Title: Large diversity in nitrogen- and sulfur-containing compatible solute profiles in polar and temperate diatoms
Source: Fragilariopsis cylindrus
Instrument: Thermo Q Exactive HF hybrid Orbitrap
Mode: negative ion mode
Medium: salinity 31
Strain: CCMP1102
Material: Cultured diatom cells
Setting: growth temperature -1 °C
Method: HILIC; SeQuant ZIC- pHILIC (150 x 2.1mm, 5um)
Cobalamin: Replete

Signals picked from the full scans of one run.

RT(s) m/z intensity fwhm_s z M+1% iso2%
42 167.057 1.3e5 7 - - -
43 60.957 2.4e5 7 - - -
43 87.019 1.2e5 7 - - -
44 96.056 1.5e5 7 - - -
45 227.482 2.3e5 10 - - -
46 65.997 2.6e5 10 - - -
46 165.019 3.1e5 54 - - -
46 61.027 2.6e5 18 - - -
46 71.013 2.3e5 8 - - -
46 61.010 2.1e5 34 - - -
47 60.869 3.5e5 6 - - -
47 249.970 2.8e5 89 - - -
48 293.176 9.6e4 8 - - -
49 206.163 9.7e4 9 - - -
49 283.637 7.6e4 7 - - -
50 76.969 7.0e5 64 - - -
50 63.999 1.6e5 12 - - -
50 60.978 1.5e5 18 - - -
51 100.985 1.2e5 8 - - -
52 136.051 6.8e5 7 - - -
52 82.029 6.7e5 5 - - -
52 81.045 6.0e5 6 - - -
52 148.051 5.6e5 6 - - -
52 123.055 5.5e5 6 - - -
52 111.055 5.4e5 8 - - -
52 150.066 5.0e5 7 - - -
52 95.024 4.9e5 7 - - -
52 99.019 4.9e5 4 - - -
52 122.035 4.1e5 5 - - -
52 107.024 4.0e5 12 - - -
52 61.011 1.6e5 9 - - -
53 133.051 7.2e5 9 - - -
53 121.051 6.4e5 7 - - -
53 171.067 6.3e5 3 - - -
53 157.051 6.1e5 5 - - -
53 134.035 5.3e5 5 - - -
53 163.062 4.7e5 5 - - -
53 147.067 4.7e5 10 - - -
53 186.078 3.9e5 5 - - -
53 162.067 3.2e5 4 - - -
